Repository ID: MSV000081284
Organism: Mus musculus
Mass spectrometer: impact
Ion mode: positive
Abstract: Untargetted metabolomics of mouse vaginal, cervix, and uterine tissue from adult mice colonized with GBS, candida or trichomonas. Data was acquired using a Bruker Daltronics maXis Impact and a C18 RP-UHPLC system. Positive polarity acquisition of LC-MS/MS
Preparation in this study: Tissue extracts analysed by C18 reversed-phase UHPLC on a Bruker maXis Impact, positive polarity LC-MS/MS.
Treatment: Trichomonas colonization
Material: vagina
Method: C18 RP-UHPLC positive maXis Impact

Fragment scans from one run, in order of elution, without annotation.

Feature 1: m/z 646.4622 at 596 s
Peak m/z | 646.4619 | 644.4152 | 643.4948 | 643.4062 | 391.2362 | 390.2264 | 389.2234 | 335.2094 | 334.2010 | 333.1977 | 333.1564 | 313.2687
Intensity | 100 | 4 | 2 | 4 | 3 | 4 | 19 | 3 | 4 | 29 | 2 | 7

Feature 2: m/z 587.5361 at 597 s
Peak m/z | 587.5377 | 585.8080 | 585.7191 | 585.4630 | 585.3836
Intensity | 100 | 2 | 27 | 4 | 24

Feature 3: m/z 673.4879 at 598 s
Peak m/z | 673.4856 | 671.9129 | 671.4716 | 670.4542 | 649.0892 | 648.7461 | 415.2413 | 391.2368 | 389.2227 | 359.2132 | 339.2835 | 336.2174 | 335.2122 | 334.2029 | 333.1987
Intensity | 54 | 1 | 100 | 1 | 1 | 1 | 1 | 3 | 6 | 2 | 3 | 2 | 5 | 3 | 10

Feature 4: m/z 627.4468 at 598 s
Peak m/z | 627.4464 | 625.4134 | 625.3535 | 625.3082 | 625.0305 | 624.7325 | 624.3937 | 624.0189 | 374.2348 | 373.2245 | 317.2009 | 311.2494 | 226.9480
Intensity | 100 | 4 | 3 | 2 | 2 | 3 | 5 | 7 | 2 | 6 | 16 | 2 | 3

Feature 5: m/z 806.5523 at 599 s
Peak m/z | 806.5515 | 804.8335 | 804.5355 | 803.5347 | 750.4875 | 749.4901 | 748.4810 | 747.4789 | 746.4706 | 745.4620 | 625.4960 | 624.4948 | 623.4893 | 622.4793 | 621.4716 | 603.5252 | 602.5144 | 601.5084 | 598.4822 | 597.4686 | 465.2289 | 263.2364 | 203.1765 | 185.0726 | 184.0706 | 164.9894 | 146.9796 | 86.0951
Intensity | 100 | 4 | 21 | 3 | 3 | 7 | 29 | 61 | 5 | 9 | 6 | 22 | 55 | 6 | 11 | 3 | 11 | 23 | 3 | 3 | 3 | 3 | 3 | 7 | 89 | 9 | 86 | 12

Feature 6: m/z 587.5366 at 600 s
Peak m/z | 587.5369 | 585.8332 | 585.7174 | 585.4619 | 585.3834 | 585.2880 | 584.7059
Intensity | 100 | 2 | 43 | 4 | 37 | 2 | 2

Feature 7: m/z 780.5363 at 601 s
Peak m/z | 780.5355 | 778.9870 | 777.4758 | 723.4711 | 722.4673 | 722.3973 | 721.4633 | 600.4939 | 599.4777 | 598.4748 | 598.4172 | 597.4733 | 577.5034 | 576.4952 | 575.4937 | 524.2975 | 465.2318 | 441.2256 | 390.2987 | 389.2963 | 239.2319 | 185.0743 | 184.0705 | 164.9902 | 147.9845 | 146.9798 | 124.9971 | 86.0950
Intensity | 100 | 2 | 1 | 6 | 27 | 2 | 57 | 1 | 5 | 22 | 1 | 52 | 2 | 10 | 27 | 1 | 5 | 2 | 1 | 3 | 3 | 4 | 82 | 4 | 2 | 76 | 1 | 11

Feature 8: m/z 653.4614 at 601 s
Peak m/z | 653.4630 | 651.4341 | 650.4938 | 650.0976 | 649.7606 | 634.7521 | 634.4227 | 374.2351 | 373.2297 | 337.2699 | 318.2072 | 317.2043 | 311.2859 | 226.9492
Intensity | 100 | 3 | 1 | 2 | 1 | 1 | 1 | 1 | 5 | 3 | 3 | 18 | 1 | 1

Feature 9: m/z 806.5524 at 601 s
Peak m/z | 806.5536 | 804.8585 | 804.5411 | 803.5391 | 781.5445 | 749.4912 | 748.4817 | 747.4776 | 746.4702 | 745.4613 | 625.4947 | 624.4926 | 624.4418 | 623.4894 | 622.4783 | 621.4705 | 603.5089 | 602.5027 | 601.5068 | 599.4963 | 467.2441 | 265.2505 | 185.0727 | 184.0705 | 164.9910 | 147.9824 | 146.9801 | 86.0948
Intensity | 100 | 8 | 18 | 4 | 3 | 5 | 26 | 65 | 4 | 12 | 5 | 24 | 3 | 66 | 6 | 8 | 3 | 6 | 25 | 4 | 3 | 3 | 7 | 79 | 8 | 4 | 94 | 13

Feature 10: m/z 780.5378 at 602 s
Peak m/z | 780.5363 | 778.4988 | 777.9836 | 777.4850 | 724.4719 | 723.4696 | 722.4684 | 721.4637 | 721.3538 | 599.4794 | 598.4777 | 597.4742 | 577.5038 | 576.4948 | 575.4926 | 465.2294 | 441.2254 | 389.3000 | 263.2312 | 239.2309 | 185.0724 | 184.0702 | 164.9903 | 147.9829 | 146.9795 | 124.9996 | 95.0856 | 86.0956
Intensity | 90 | 1 | 1 | 3 | 2 | 6 | 21 | 53 | 2 | 5 | 23 | 57 | 2 | 11 | 29 | 5 | 2 | 3 | 1 | 3 | 2 | 100 | 10 | 2 | 80 | 2 | 3 | 10

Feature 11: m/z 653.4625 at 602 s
Peak m/z | 653.4625 | 651.4294 | 650.7533 | 650.4194 | 650.0970 | 634.4131 | 634.0812 | 374.2314 | 373.2293 | 337.2683 | 318.2072 | 317.2030 | 311.2907 | 226.9491
Intensity | 100 | 3 | 2 | 2 | 2 | 2 | 1 | 3 | 9 | 2 | 5 | 20 | 2 | 3

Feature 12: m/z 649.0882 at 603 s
Peak m/z | 649.0933 | 647.4645 | 647.3332 | 646.4616 | 645.4587 | 391.2363 | 390.2300 | 389.2245 | 373.2303 | 337.2704 | 335.2098 | 334.2019 | 333.1959 | 330.8842 | 318.2122 | 317.2031 | 313.2766 | 311.2917 | 164.9173
Intensity | 98 | 38 | 4 | 100 | 63 | 7 | 5 | 9 | 13 | 9 | 6 | 7 | 11 | 4 | 5 | 26 | 4 | 7 | 6

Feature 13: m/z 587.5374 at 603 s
Peak m/z | 587.5377 | 585.7179 | 585.3861 | 584.4376 | 311.2863
Intensity | 100 | 20 | 16 | 3 | 3

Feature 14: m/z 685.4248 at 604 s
Peak m/z | 685.4225 | 683.7869 | 683.5741 | 683.5196 | 683.4462 | 683.3542 | 683.1145 | 682.9885 | 682.7761 | 682.5716 | 311.2902 | 184.0694
Intensity | 100 | 5 | 1 | 1 | 8 | 1 | 13 | 1 | 13 | 1 | 1 | 4

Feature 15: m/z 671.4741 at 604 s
Peak m/z | 671.4729 | 669.9558 | 669.4492 | 668.7804 | 668.7458 | 668.5221 | 668.4346 | 668.1746 | 667.9208 | 649.4286 | 649.0949 | 648.7536 | 391.2332 | 389.2225 | 359.2145 | 352.8333 | 334.2012 | 333.1979
Intensity | 100 | 4 | 8 | 3 | 3 | 2 | 7 | 2 | 3 | 3 | 9 | 6 | 5 | 8 | 4 | 2 | 3 | 11

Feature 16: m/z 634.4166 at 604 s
Peak m/z | 634.4157 | 632.4837 | 631.4793 | 631.3960 | 226.9477 | 158.9630 | 90.9742
Intensity | 100 | 4 | 5 | 2 | 28 | 9 | 2

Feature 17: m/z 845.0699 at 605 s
Peak m/z | 845.0675 | 843.5547 | 842.5681 | 841.5613 | 821.5067 | 789.4920 | 781.5311 | 780.5340 | 721.4551 | 184.0712 | 146.9797
Intensity | 100 | 5 | 3 | 4 | 2 | 2 | 3 | 11 | 3 | 5 | 5

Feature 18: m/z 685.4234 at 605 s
Peak m/z | 685.4220 | 683.7806 | 683.4476 | 683.1118 | 682.7786 | 682.4933 | 682.3767 | 184.0683
Intensity | 100 | 2 | 11 | 14 | 11 | 1 | 1 | 2

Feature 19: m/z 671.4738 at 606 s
Peak m/z | 671.4716 | 669.9550 | 669.4575 | 669.0936 | 668.7701 | 668.6727 | 668.4332 | 668.1727 | 668.0993 | 391.2278 | 390.2277 | 389.2215 | 339.2873 | 334.2014 | 333.1980 | 311.2896 | 184.0733
Intensity | 100 | 11 | 13 | 2 | 3 | 3 | 12 | 3 | 7 | 2 | 2 | 10 | 3 | 2 | 14 | 2 | 2

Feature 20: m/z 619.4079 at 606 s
Peak m/z | 619.4066 | 617.4272 | 616.5735 | 616.3893 | 558.0053 | 541.0004 | 539.9949 | 477.9804 | 475.9836 | 456.9875 | 455.9787 | 416.9492 | 415.9632 | 413.9641 | 395.9718 | 393.9619 | 353.9508 | 351.9553 | 331.9434
Intensity | 100 | 5 | 4 | 4 | 19 | 5 | 55 | 18 | 12 | 3 | 7 | 3 | 10 | 7 | 4 | 7 | 5 | 4 | 4

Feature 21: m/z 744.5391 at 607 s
Peak m/z | 742.8090 | 742.4820 | 742.1327 | 741.8134 | 741.4859 | 741.2928 | 698.4860 | 605.5280 | 604.5236 | 603.5216 | 600.4944 | 599.4990 | 578.5198 | 308.2881 | 265.9575 | 265.2469 | 184.0686 | 164.0087 | 149.1270
Intensity | 6 | 7 | 13 | 13 | 17 | 6 | 6 | 7 | 52 | 100 | 25 | 6 | 6 | 11 | 7 | 12 | 9 | 8 | 6

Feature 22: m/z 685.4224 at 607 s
Peak m/z | 685.4221 | 683.7809 | 683.4500 | 683.1138 | 682.7806 | 682.7113 | 667.9278 | 184.0709
Intensity | 100 | 6 | 14 | 22 | 18 | 1 | 1 | 3

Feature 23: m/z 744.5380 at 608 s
Peak m/z | 742.5422 | 742.4636 | 741.8114 | 741.4866 | 698.4693 | 605.5271 | 604.5279 | 603.5218 | 601.4959 | 600.4927 | 339.2941 | 265.9544 | 184.0679 | 164.0079 | 146.9818 | 81.0683
Intensity | 6 | 8 | 8 | 13 | 5 | 7 | 39 | 100 | 5 | 14 | 5 | 5 | 5 | 6 | 8 | 4

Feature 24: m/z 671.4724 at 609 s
Peak m/z | 671.4742 | 669.9594 | 669.5710 | 669.4528 | 669.3427 | 669.1044 | 668.9470 | 668.7754 | 668.5782 | 668.4379 | 668.1685 | 668.1051 | 668.0504 | 390.2269 | 389.2278 | 339.2883 | 335.2109 | 334.1966 | 333.1970 | 265.9616 | 226.9445
Intensity | 100 | 20 | 2 | 30 | 2 | 13 | 2 | 19 | 2 | 32 | 3 | 17 | 2 | 3 | 10 | 2 | 2 | 5 | 17 | 2 | 3

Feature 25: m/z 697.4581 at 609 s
Peak m/z | 697.4559 | 695.4814 | 645.3538 | 620.5146 | 417.2303 | 226.9483 | 146.9801
Intensity | 100 | 6 | 6 | 8 | 6 | 14 | 5

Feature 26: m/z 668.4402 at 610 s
Peak m/z | 668.4378 | 666.5187 | 666.4402 | 665.4559 | 648.7411 | 389.2231 | 333.1987 | 311.2905 | 226.9470 | 195.1316 | 158.9643
Intensity | 100 | 26 | 8 | 10 | 6 | 9 | 15 | 41 | 12 | 6 | 6

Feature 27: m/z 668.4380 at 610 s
Peak m/z | 668.4393 | 666.5239 | 665.4097 | 389.2218 | 333.1979 | 312.2928 | 311.2891 | 242.0783 | 226.9482 | 158.9639
Intensity | 100 | 17 | 4 | 6 | 12 | 4 | 21 | 4 | 9 | 6

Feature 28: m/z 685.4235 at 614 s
Peak m/z | 685.4236 | 683.7816 | 683.5936 | 683.4489 | 683.1138 | 682.7764 | 682.4443 | 668.4564 | 335.2161 | 311.2925 | 184.0686
Intensity | 100 | 11 | 1 | 20 | 34 | 24 | 4 | 1 | 1 | 2 | 2

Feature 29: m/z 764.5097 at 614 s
Peak m/z | 762.8182 | 762.4916 | 762.1652 | 761.8298 | 761.5028 | 761.1608 | 760.8303 | 746.4838 | 746.1652 | 745.1749 | 744.8251 | 723.4877 | 628.5201 | 627.5249 | 625.5019 | 624.4951 | 623.4939 | 603.5258 | 385.2665 | 354.2759 | 313.2652 | 239.2325 | 226.9478 | 185.0726 | 184.0712 | 164.0070 | 135.1154 | 120.9624
Intensity | 7 | 12 | 4 | 8 | 12 | 17 | 7 | 4 | 3 | 4 | 4 | 4 | 4 | 4 | 15 | 55 | 100 | 6 | 4 | 4 | 6 | 7 | 4 | 4 | 20 | 10 | 4 | 5

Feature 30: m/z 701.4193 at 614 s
Peak m/z | 701.4166 | 699.5047 | 699.4453 | 698.9656 | 698.5545 | 698.4445 | 698.1224 | 697.7756 | 682.7728 | 641.4083 | 632.4783 | 517.4124 | 495.4381 | 430.9065 | 387.2507 | 363.2445 | 362.9216 | 226.9499 | 184.0696 | 158.9615 | 146.9787
Intensity | 100 | 46 | 9 | 3 | 4 | 7 | 9 | 3 | 4 | 3 | 3 | 3 | 3 | 3 | 3 | 3 | 5 | 26 | 12 | 8 | 5

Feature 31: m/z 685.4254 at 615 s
Peak m/z | 685.4254 | 683.7778 | 683.4509 | 683.3521 | 683.1838 | 683.1164 | 682.7811 | 682.6573 | 682.4939 | 682.4254 | 668.4355 | 184.0730
Intensity | 100 | 18 | 29 | 3 | 4 | 32 | 27 | 4 | 7 | 4 | 3 | 4

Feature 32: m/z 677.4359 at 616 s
Peak m/z | 677.4374 | 675.5051 | 675.4118 | 675.3434 | 674.4927 | 654.0994 | 653.7685 | 653.4410 | 495.2598 | 335.2176 | 226.9448 | 184.0698
Intensity | 32 | 100 | 5 | 5 | 6 | 9 | 20 | 14 | 4 | 12 | 6 | 13

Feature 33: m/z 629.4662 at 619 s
Peak m/z | 629.4628 | 627.4311 | 604.7449 | 589.4359 | 375.2465 | 373.2236 | 373.1914 | 317.2030 | 226.9488 | 158.9623 | 90.9756
Intensity | 100 | 2 | 2 | 2 | 3 | 2 | 2 | 7 | 3 | 2 | 2

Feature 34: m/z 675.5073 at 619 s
Peak m/z | 675.5045 | 673.4897 | 673.1107 | 672.7945 | 672.4802 | 654.4431 | 654.1021 | 653.7659 | 653.7133 | 653.4297 | 391.2361 | 335.2122 | 265.9586 | 184.0701
Intensity | 100 | 18 | 5 | 3 | 6 | 4 | 4 | 10 | 4 | 8 | 6 | 7 | 3 | 9

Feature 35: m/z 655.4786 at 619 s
Peak m/z | 655.4808 | 653.7635 | 653.6281 | 653.4287 | 447.2873 | 375.2420 | 341.1996 | 333.2667 | 325.2732 | 320.2247 | 319.2180 | 311.2897 | 283.2541 | 256.2302 | 226.9490
Intensity | 100 | 100 | 4 | 91 | 3 | 6 | 9 | 4 | 3 | 4 | 12 | 4 | 4 | 3 | 5

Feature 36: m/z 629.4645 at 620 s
Peak m/z | 629.4643 | 627.5292 | 627.3902 | 589.4269 | 559.4760 | 558.4700 | 374.2301 | 373.2281 | 319.2133 | 318.2068 | 317.2033 | 313.2700 | 226.9498
Intensity | 100 | 2 | 1 | 2 | 1 | 1 | 2 | 9 | 1 | 3 | 14 | 4 | 3

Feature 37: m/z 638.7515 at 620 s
Peak m/z | 638.7532 | 636.3807 | 635.4048 | 283.2709 | 227.9547 | 226.9442
Intensity | 100 | 3 | 2 | 3 | 3 | 4

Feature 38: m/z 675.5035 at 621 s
Peak m/z | 675.5037 | 673.4889 | 673.1135 | 672.7753 | 672.4203 | 660.9207 | 654.1035 | 653.7607 | 653.4219 | 391.2408 | 389.2259 | 335.2132 | 333.1988 | 265.9587 | 226.9507 | 184.0701 | 158.9617
Intensity | 100 | 39 | 7 | 12 | 4 | 4 | 6 | 7 | 4 | 10 | 5 | 9 | 5 | 5 | 9 | 12 | 5

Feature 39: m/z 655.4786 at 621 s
Peak m/z | 655.4796 | 653.7657 | 653.4307 | 375.2432 | 373.2274 | 341.2046 | 325.2738 | 319.2207 | 317.2060 | 311.2862 | 297.2348 | 283.2585 | 255.2284 | 226.9425
Intensity | 100 | 35 | 36 | 2 | 4 | 2 | 2 | 5 | 4 | 3 | 2 | 2 | 3 | 2

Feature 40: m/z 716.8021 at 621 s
Peak m/z | 716.8035 | 714.4799 | 714.4231 | 713.4857 | 670.3921 | 669.3909 | 661.3403 | 577.5072 | 497.2663 | 348.8926 | 335.2160 | 311.2859 | 283.2578 | 226.9441 | 184.0679
Intensity | 100 | 12 | 5 | 7 | 5 | 11 | 6 | 26 | 7 | 6 | 5 | 6 | 12 | 7 | 5

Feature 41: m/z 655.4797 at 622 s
Peak m/z | 655.4792 | 653.7688 | 653.4293 | 653.3596 | 375.2463 | 374.2296 | 373.2325 | 373.1919 | 341.2047 | 340.2854 | 339.2853 | 337.2683 | 319.2192 | 318.2034 | 317.2021 | 297.2383 | 283.2576 | 255.2265
Intensity | 100 | 13 | 17 | 2 | 1 | 3 | 7 | 2 | 3 | 1 | 1 | 2 | 4 | 4 | 12 | 1 | 2 | 2

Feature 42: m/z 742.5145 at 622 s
Peak m/z | 742.5121 | 740.8068 | 740.5025 | 739.4935 | 717.4686 | 717.1349 | 716.8101 | 700.4072 | 699.4016 | 619.5306 | 618.5292 | 604.5253 | 603.5243 | 600.4963 | 599.4882 | 408.3423 | 380.3054 | 368.3433 | 341.3179 | 340.3150 | 312.2865 | 311.2905 | 284.2626 | 283.2590 | 256.2329 | 255.2269 | 226.9475 | 164.0086
Intensity | 83 | 11 | 10 | 16 | 10 | 12 | 5 | 6 | 8 | 5 | 11 | 13 | 32 | 6 | 12 | 5 | 6 | 17 | 11 | 41 | 19 | 33 | 26 | 100 | 13 | 32 | 5 | 6

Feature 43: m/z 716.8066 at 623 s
Peak m/z | 716.8036 | 713.4732 | 661.3517 | 660.3456 | 606.3025 | 605.2899 | 577.5123 | 498.2674 | 497.2714 | 455.1904 | 311.2945 | 283.2568 | 255.2271 | 226.9515 | 184.0704
Intensity | 100 | 12 | 14 | 18 | 5 | 14 | 20 | 6 | 18 | 18 | 6 | 26 | 7 | 6 | 6

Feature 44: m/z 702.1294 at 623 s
Peak m/z | 702.1273 | 700.5050 | 700.4057 | 699.5031 | 699.4039 | 698.9741 | 698.4724 | 682.9448 | 430.9053 | 415.2383 | 362.9218 | 360.2195 | 359.2083 | 226.9496 | 184.0704 | 158.9626 | 146.9805
Intensity | 87 | 34 | 51 | 93 | 100 | 16 | 16 | 4 | 5 | 9 | 11 | 5 | 9 | 45 | 23 | 9 | 7

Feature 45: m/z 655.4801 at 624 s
Peak m/z | 655.4795 | 653.7616 | 653.4261 | 374.2362 | 373.2271 | 373.1865 | 341.2051 | 340.2814 | 339.2852 | 325.2669 | 319.2196 | 318.2104 | 317.2041 | 311.2914 | 283.2626 | 226.9509
Intensity | 100 | 3 | 5 | 1 | 12 | 1 | 1 | 1 | 3 | 1 | 2 | 3 | 17 | 1 | 2 | 1

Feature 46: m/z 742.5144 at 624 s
Peak m/z | 742.5159 | 740.8091 | 740.5044 | 739.5071 | 717.4691 | 717.1384 | 716.8085 | 700.4033 | 699.3956 | 619.5386 | 618.5328 | 604.5214 | 603.5233 | 599.4917 | 577.5142 | 380.3059 | 368.3441 | 352.2755 | 341.3197 | 340.3175 | 312.2862 | 311.2877 | 284.2609 | 283.2585 | 265.9598 | 255.2275 | 226.9480 | 164.0065
Intensity | 99 | 17 | 12 | 13 | 10 | 11 | 5 | 7 | 14 | 7 | 11 | 15 | 29 | 8 | 5 | 13 | 11 | 5 | 10 | 46 | 21 | 44 | 24 | 100 | 10 | 45 | 9 | 9

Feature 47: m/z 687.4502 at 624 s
Peak m/z | 687.4544 | 685.5626 | 685.4222 | 684.5095 | 684.4220 | 671.6892 | 184.0699
Intensity | 100 | 7 | 35 | 9 | 6 | 6 | 6

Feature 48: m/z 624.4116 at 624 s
Peak m/z | 624.4135 | 622.0176 | 621.9043 | 621.8101 | 558.0082 | 540.9972 | 539.9955 | 477.9821 | 475.9846 | 455.9794 | 415.9651 | 413.9694 | 393.9626 | 351.9537 | 317.2053 | 226.9481
Intensity | 20 | 100 | 2 | 1 | 3 | 1 | 10 | 4 | 2 | 2 | 2 | 1 | 2 | 1 | 1 | 2

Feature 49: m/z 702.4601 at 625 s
Peak m/z | 702.4620 | 700.5082 | 700.4047 | 700.3354 | 699.9901 | 699.5021 | 699.4036 | 699.3202 | 698.9724 | 430.9033 | 362.9229 | 360.2157 | 359.2112 | 226.9474 | 184.0705 | 158.9634
Intensity | 84 | 39 | 48 | 4 | 4 | 63 | 100 | 5 | 7 | 4 | 7 | 5 | 11 | 47 | 22 | 10

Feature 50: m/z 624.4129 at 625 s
Peak m/z | 624.4120 | 622.0173 | 621.8523 | 621.4006 | 558.0067 | 541.0045 | 539.9961 | 477.9804 | 475.9883 | 455.9763 | 413.9667 | 393.9666 | 351.9561 | 226.9491
Intensity | 20 | 100 | 1 | 1 | 4 | 1 | 10 | 4 | 2 | 2 | 2 | 2 | 1 | 2

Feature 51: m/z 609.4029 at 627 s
Peak m/z | 609.4047 | 311.2903 | 284.2585 | 283.2579 | 265.9584 | 255.2277 | 129.9859 | 90.9745
Intensity | 100 | 2 | 4 | 16 | 3 | 22 | 3 | 2
